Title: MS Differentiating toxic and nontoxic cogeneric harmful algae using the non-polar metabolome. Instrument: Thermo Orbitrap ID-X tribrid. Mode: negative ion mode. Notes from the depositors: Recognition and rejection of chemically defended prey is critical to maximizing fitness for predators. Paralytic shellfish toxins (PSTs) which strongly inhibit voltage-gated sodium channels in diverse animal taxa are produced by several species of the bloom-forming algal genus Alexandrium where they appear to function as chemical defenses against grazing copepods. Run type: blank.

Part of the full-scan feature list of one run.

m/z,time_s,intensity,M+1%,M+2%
331.002,535,5.3e4,-,-
252.991,535,5.1e4,-,-
339.007,535,4.7e4,-,-
481.030,535,4.5e4,-,-
380.999,535,4.5e4,-,-
659.051,535,4.0e4,-,-
681.016,535,4.0e4,-,-
399.006,535,4.8e4,-,-
186.999,535,4.7e4,-,-
347.013,535,4.4e4,-,-
631.020,535,4.3e4,-,-
289.008,535,4.2e4,-,-
693.035,536,5.5e4,-,-
657.888,536,5.2e4,-,-
279.007,536,4.9e4,-,-
287.013,536,4.3e4,-,-
471.009,536,4.3e4,-,-
368.999,537,6.5e4,-,-
356.998,537,6.2e4,-,-
729.018,537,4.4e4,-,-
369.035,537,4.1e4,-,-
298.996,538,4.9e4,-,-
354.999,538,4.9e4,-,-
316.986,538,5.4e4,-,-
359.013,539,5.0e4,-,-
1765.951,539,4.4e4,-,-
709.011,539,4.0e4,-,-
543.047,539,4.7e4,-,-
262.995,539,4.5e4,-,-
336.992,539,4.3e4,-,-
351.008,540,7.0e4,-,-
389.005,540,5.7e4,-,-
774.799,540,5.0e4,-,-
347.013,540,4.7e4,-,-
366.983,540,4.4e4,-,-
577.011,540,4.1e4,-,-
711.064,540,4.4e4,-,-
591.026,540,4.2e4,-,-
212.998,541,4.4e4,-,-
420.992,542,4.9e4,-,-
1566.967,542,4.3e4,-,-
419.012,543,4.3e4,-,-
850.819,543,1.0e5,-,-
401.005,543,5.8e4,-,-
319.002,543,4.8e4,-,-
218.989,544,7.9e4,-,-
842.787,544,4.4e4,-,-
173.436,544,5.9e4,-,-
339.008,546,4.9e4,-,-
439.002,546,4.6e4,-,-
356.998,547,6.1e4,-,-
262.995,547,4.8e4,-,-
562.995,547,4.1e4,-,-
713.023,548,5.1e4,-,-
339.007,549,5.4e4,-,-
389.005,549,4.9e4,-,-
609.017,549,4.4e4,-,-
789.056,549,5.6e4,-,-
1765.951,549,5.5e4,-,-
336.992,549,4.6e4,-,-
350.988,550,8.7e4,-,-
793.030,550,4.6e4,-,-
485.024,550,4.6e4,-,-
584.997,550,4.1e4,-,-
843.027,550,4.1e4,-,-
605.887,550,4.1e4,-,-
262.995,553,5.0e4,-,-
331.002,553,4.7e4,-,-
643.020,553,4.7e4,-,-
759.045,553,4.5e4,-,-
379.020,553,4.3e4,-,-
488.999,553,4.2e4,-,-
772.803,554,8.3e4,-,-
908.778,554,4.7e4,-,-
481.463,554,4.3e4,-,-
356.998,554,6.2e4,-,-
351.008,554,5.4e4,-,-
240.991,554,4.4e4,-,-
572.998,554,4.1e4,-,-
186.999,555,4.6e4,-,-
366.983,555,4.0e4,-,-
200.998,555,6.5e4,-,-
308.916,555,4.3e4,-,-
400.985,555,4.3e4,-,-
395.015,555,4.2e4,-,-
704.815,556,7.4e4,-,-
262.995,556,6.0e4,-,-
356.998,556,5.7e4,-,-
298.996,556,5.2e4,-,-
218.989,557,8.4e4,-,-
529.011,557,5.5e4,-,-
280.985,557,5.4e4,-,-
394.995,557,4.6e4,-,-
369.035,557,4.5e4,-,-
541.031,557,4.4e4,-,-
502.995,557,4.2e4,-,-
549.038,557,4.1e4,-,-
351.008,558,6.3e4,-,-
298.996,558,5.1e4,-,-
262.994,558,5.4e4,-,-
265.011,558,4.8e4,-,-
324.991,558,4.3e4,-,-
559.020,559,5.6e4,-,-
547.002,559,4.1e4,-,-
679.057,559,5.6e4,-,-
707.051,559,5.4e4,-,-
631.020,559,5.2e4,-,-
589.152,559,4.2e4,-,-
847.039,560,5.0e4,-,-
659.051,560,4.9e4,-,-
331.002,560,5.4e4,-,-
785.044,560,4.1e4,-,-
675.026,560,4.1e4,-,-
356.998,561,5.3e4,-,-
711.064,561,4.7e4,-,-
791.051,561,4.4e4,-,-
639.126,561,4.4e4,-,-
641.024,561,4.3e4,-,-
635.033,561,4.0e4,-,-
801.018,562,4.6e4,-,-
341.145,562,4.4e4,-,-
392.999,562,4.2e4,-,-
889.050,562,4.1e4,-,-
397.010,562,6.8e4,-,-
436.987,562,4.9e4,-,-
561.016,562,4.5e4,-,-
347.013,563,4.9e4,-,-
509.025,563,4.9e4,-,-
655.077,563,4.7e4,-,-
439.416,563,4.6e4,-,-
531.010,563,4.4e4,-,-
1765.952,563,4.2e4,-,-
162.982,563,4.1e4,-,-
312.992,564,6.4e4,-,-
727.039,564,5.8e4,-,-
339.007,564,5.6e4,-,-
701.023,564,5.4e4,-,-
439.002,564,4.7e4,-,-
601.012,564,4.7e4,-,-
829.049,564,4.5e4,-,-
218.989,564,9.0e4,-,-
262.995,564,6.1e4,-,-
669.017,564,5.5e4,-,-
567.026,564,4.7e4,-,-
595.038,564,4.7e4,-,-
677.682,564,4.3e4,-,-
367.001,564,4.1e4,-,-
565.011,565,6.1e4,-,-
645.035,565,5.4e4,-,-
380.999,565,5.0e4,-,-
565.556,565,4.2e4,-,-
376.985,565,7.6e4,-,-
481.463,565,7.1e4,-,-
421.011,565,5.5e4,-,-
519.010,565,5.1e4,-,-
170.987,565,5.0e4,-,-
264.992,565,5.0e4,-,-
509.495,565,4.9e4,-,-
777.036,565,4.8e4,-,-
595.021,565,4.5e4,-,-
763.020,565,4.5e4,-,-
593.588,565,4.3e4,-,-
687.007,565,4.1e4,-,-
336.993,566,5.8e4,-,-
468.993,566,5.6e4,-,-
765.036,566,5.4e4,-,-
793.030,566,5.1e4,-,-
307.001,566,4.6e4,-,-
551.542,566,4.3e4,-,-
495.009,566,4.3e4,-,-
170.833,566,4.1e4,-,-
745.030,566,4.0e4,-,-
319.002,567,7.1e4,-,-
663.026,567,6.6e4,-,-
495.479,567,5.9e4,-,-
356.998,567,5.8e4,-,-
577.011,567,5.4e4,-,-
388.985,567,5.2e4,-,-
513.036,567,5.2e4,-,-
481.030,567,4.9e4,-,-
409.010,567,4.1e4,-,-
605.004,567,5.9e4,-,-
825.037,567,5.5e4,-,-
635.033,567,4.7e4,-,-
515.052,567,4.5e4,-,-
621.017,567,4.4e4,-,-
743.034,568,6.0e4,-,-
641.024,568,5.5e4,-,-
481.013,568,5.0e4,-,-
761.061,568,4.8e4,-,-
577.031,568,4.8e4,-,-
793.067,568,4.5e4,-,-
550.997,568,4.2e4,-,-
330.963,568,4.1e4,-,-
363.024,568,4.1e4,-,-
194.989,568,7.5e4,-,-
615.008,568,5.3e4,-,-
362.969,568,4.6e4,-,-
332.998,569,8.7e4,-,-
197.963,569,8.0e4,-,-
549.018,569,7.1e4,-,-
173.435,569,6.4e4,-,-
348.992,569,6.4e4,-,-
351.008,569,5.7e4,-,-
344.997,569,5.6e4,-,-
597.054,569,5.3e4,-,-
453.018,569,4.9e4,-,-
344.979,569,4.9e4,-,-
719.014,569,4.9e4,-,-
354.983,569,4.6e4,-,-
837.037,569,4.5e4,-,-
363.008,569,4.4e4,-,-
312.973,569,4.4e4,-,-
697.011,569,4.2e4,-,-
613.092,569,4.0e4,-,-
368.999,569,7.3e4,-,-
725.043,569,6.1e4,-,-
811.058,569,5.0e4,-,-
815.033,569,5.0e4,-,-
329.003,569,5.0e4,-,-
595.038,569,4.8e4,-,-
543.047,569,4.5e4,-,-
232.985,569,4.5e4,-,-
773.061,569,4.1e4,-,-
739.058,569,4.1e4,-,-
593.083,570,7.9e4,-,-
633.036,570,7.9e4,-,-
673.030,570,4.6e4,-,-
655.039,570,4.2e4,-,-
294.950,570,4.1e4,-,-
490.995,570,7.6e4,-,-
615.027,570,5.5e4,-,-
485.025,570,5.2e4,-,-
511.041,570,5.0e4,-,-
540.993,570,5.0e4,-,-
677.042,570,4.8e4,-,-
296.997,570,4.7e4,-,-
621.619,570,4.4e4,-,-
649.011,570,4.1e4,-,-
563.015,570,4.0e4,-,-
226.979,571,6.5e4,-,-
383.014,571,6.5e4,-,-
467.448,571,5.6e4,-,-
426.982,571,5.4e4,-,-
412.967,571,5.2e4,-,-
595.002,571,4.8e4,-,-
705.036,571,4.5e4,-,-
807.046,571,4.5e4,-,-
591.027,571,4.2e4,-,-
699.027,571,4.1e4,-,-
584.997,571,4.0e4,-,-
408.991,572,7.6e4,-,-
609.557,572,5.9e4,-,-
280.985,572,5.5e4,-,-
444.973,572,5.4e4,-,-
470.989,572,4.8e4,-,-
787.040,572,4.7e4,-,-
773.024,572,4.6e4,-,-
809.042,572,4.4e4,-,-
307.000,572,4.3e4,-,-
737.043,572,4.3e4,-,-
439.416,572,4.1e4,-,-
751.020,572,4.1e4,-,-
458.989,572,5.6e4,-,-
298.996,572,5.4e4,-,-
613.012,572,4.9e4,-,-
729.018,572,4.7e4,-,-
427.021,572,4.7e4,-,-
797.042,572,4.4e4,-,-
523.511,572,4.3e4,-,-
317.003,572,4.3e4,-,-
581.042,572,4.2e4,-,-
629.060,572,4.2e4,-,-
356.998,573,6.2e4,-,-
511.021,573,4.8e4,-,-
805.030,573,4.8e4,-,-
609.017,573,4.7e4,-,-
1466.973,573,5.6e4,-,-
216.990,573,5.1e4,-,-
731.014,573,4.5e4,-,-
855.064,573,4.4e4,-,-
371.014,573,4.4e4,-,-
572.998,574,4.7e4,-,-
637.049,574,4.1e4,-,-
445.012,574,5.5e4,-,-
759.045,574,4.2e4,-,-
545.006,575,5.6e4,-,-
705.713,575,5.2e4,-,-
439.002,575,4.6e4,-,-
294.982,575,4.7e4,-,-
431.012,575,4.5e4,-,-
479.014,575,4.4e4,-,-
649.650,575,4.3e4,-,-
483.045,575,4.3e4,-,-
547.059,575,4.1e4,-,-
567.026,575,4.0e4,-,-
629.043,576,6.9e4,-,-
779.052,576,5.9e4,-,-
394.976,576,5.8e4,-,-
583.002,576,5.5e4,-,-
841.049,576,4.0e4,-,-
356.998,577,5.8e4,-,-
503.015,577,5.6e4,-,-
631.020,577,4.1e4,-,-
480.993,577,4.1e4,-,-
339.008,577,7.1e4,-,-
401.005,577,6.7e4,-,-
733.744,577,4.6e4,-,-
331.002,578,5.7e4,-,-
713.023,578,4.8e4,-,-
281.006,578,4.5e4,-,-
657.055,578,5.1e4,-,-
657.018,578,4.6e4,-,-
173.436,579,5.5e4,-,-
242.176,579,4.5e4,-,-
573.036,579,4.1e4,-,-
369.035,579,4.1e4,-,-
495.009,579,5.0e4,-,-
432.992,579,4.9e4,-,-
271.002,579,4.8e4,-,-
508.986,579,4.6e4,-,-
553.012,579,4.2e4,-,-
521.006,580,4.2e4,-,-
339.007,580,4.9e4,-,-
333.018,580,4.7e4,-,-
529.011,580,4.3e4,-,-
687.046,582,4.7e4,-,-
395.015,582,4.3e4,-,-
280.986,582,4.1e4,-,-
347.013,582,4.0e4,-,-
641.024,582,4.0e4,-,-
248.996,582,5.0e4,-,-
374.989,582,4.7e4,-,-
230.989,582,4.7e4,-,-
1366.979,582,4.6e4,-,-
356.998,583,6.5e4,-,-
413.092,583,5.2e4,-,-
380.999,583,4.1e4,-,-
319.001,583,4.1e4,-,-
519.010,583,4.3e4,-,-
307.001,583,4.3e4,-,-
709.047,584,6.1e4,-,-
319.002,584,4.5e4,-,-
394.995,584,4.3e4,-,-
560.808,584,4.1e4,-,-
709.031,584,4.1e4,-,-
296.890,584,5.3e4,-,-
659.014,584,4.1e4,-,-
351.008,585,5.8e4,-,-
541.031,585,5.7e4,-,-
257.052,585,4.9e4,-,-
431.032,585,4.0e4,-,-
613.012,585,4.0e4,-,-
625.049,586,5.6e4,-,-
298.996,586,5.5e4,-,-
497.005,586,5.2e4,-,-
1165.990,586,4.0e4,-,-
364.877,586,6.0e4,-,-
262.995,586,5.0e4,-,-
336.993,586,4.6e4,-,-
695.031,587,6.8e4,-,-
339.007,587,4.2e4,-,-
651.145,587,4.1e4,-,-
433.048,588,4.2e4,-,-
319.002,589,4.5e4,-,-
339.007,589,4.5e4,-,-
757.049,590,5.5e4,-,-
481.463,590,5.3e4,-,-
829.049,590,4.7e4,-,-
623.033,590,4.7e4,-,-
493.030,590,4.4e4,-,-
621.017,590,4.0e4,-,-
434.862,591,7.0e4,-,-
783.027,591,4.7e4,-,-
751.020,591,4.2e4,-,-
793.067,591,4.0e4,-,-
628.795,591,4.9e4,-,-
775.040,591,4.4e4,-,-
535.002,592,4.6e4,-,-
655.039,592,4.2e4,-,-
366.875,592,4.1e4,-,-
379.020,593,5.0e4,-,-
331.002,593,5.0e4,-,-
677.042,593,4.7e4,-,-
479.034,594,5.0e4,-,-
445.012,594,5.0e4,-,-
643.039,594,4.7e4,-,-
406.996,594,4.5e4,-,-
707.051,594,4.0e4,-,-
399.026,595,5.0e4,-,-
697.012,595,4.4e4,-,-
759.045,596,6.0e4,-,-
713.023,596,5.4e4,-,-
490.825,596,5.1e4,-,-
681.016,596,4.9e4,-,-
280.985,596,4.9e4,-,-
348.992,596,4.6e4,-,-
1265.983,597,9.4e4,-,-
173.436,597,6.3e4,-,-
405.071,597,4.4e4,-,-
